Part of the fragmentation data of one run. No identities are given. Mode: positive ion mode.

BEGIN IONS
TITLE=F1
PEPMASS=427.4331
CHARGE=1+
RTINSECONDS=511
340.2604 54
395.4488 100
396.1008 80
413.3891 23
414.4750 4
END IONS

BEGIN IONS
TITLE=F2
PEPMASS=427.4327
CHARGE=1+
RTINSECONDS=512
340.2066 99
396.1281 100
413.3532 43
414.3801 4
END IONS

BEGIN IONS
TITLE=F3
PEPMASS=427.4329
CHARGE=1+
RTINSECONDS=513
338.7942 4
339.7397 100
357.4352 9
396.1256 33
413.5082 10
END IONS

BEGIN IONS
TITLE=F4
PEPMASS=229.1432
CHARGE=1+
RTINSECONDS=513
83.1067 4
88.1030 4
111.1014 6
129.0651 31
141.1164 4
147.0517 38
193.1066 11
197.0464 6
199.0268 4
211.1415 100
END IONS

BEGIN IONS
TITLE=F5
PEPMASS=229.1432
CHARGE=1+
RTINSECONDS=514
88.1046 5
111.0963 6
129.0696 32
141.0960 5
147.0620 38
185.0581 3
193.1129 11
197.0889 4
199.0555 4
211.1199 100
END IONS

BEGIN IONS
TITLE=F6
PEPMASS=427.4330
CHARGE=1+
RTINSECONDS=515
340.2132 53
395.3813 79
396.0177 100
413.4962 23
END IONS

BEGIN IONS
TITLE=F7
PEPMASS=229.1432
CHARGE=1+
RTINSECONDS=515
88.1149 4
111.1152 6
129.0998 34
141.1172 4
147.0713 39
185.1621 3
193.1192 13
197.0780 4
199.0925 5
211.1444 100
END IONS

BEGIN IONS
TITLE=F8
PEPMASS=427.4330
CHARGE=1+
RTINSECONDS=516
338.8527 5
339.7823 100
395.4121 84
396.1400 37
413.4412 10
END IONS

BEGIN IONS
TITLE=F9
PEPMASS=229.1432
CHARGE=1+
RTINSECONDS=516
111.0914 5
129.1062 34
141.1211 5
147.0972 37
187.1933 3
193.1192 11
197.0945 5
199.0843 4
201.1032 3
211.1437 100
END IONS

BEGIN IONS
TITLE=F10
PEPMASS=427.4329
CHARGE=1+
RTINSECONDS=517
338.8058 3
339.7201 90
357.4435 7
395.7074 100
413.4109 7
END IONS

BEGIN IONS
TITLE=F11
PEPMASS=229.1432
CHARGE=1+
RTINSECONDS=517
83.1107 4
111.1036 6
129.0994 32
141.1094 4
147.0372 38
185.0722 4
193.0943 12
196.9855 4
199.0396 6
211.1202 100
END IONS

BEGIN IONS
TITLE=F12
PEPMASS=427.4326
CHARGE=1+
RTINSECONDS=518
338.9844 2
339.7470 79
394.9022 14
395.8004 100
413.4519 6
END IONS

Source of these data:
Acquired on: LTQ Orbitrap Velos (Thermo Scientific)
Run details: run type: pooled QC
Study: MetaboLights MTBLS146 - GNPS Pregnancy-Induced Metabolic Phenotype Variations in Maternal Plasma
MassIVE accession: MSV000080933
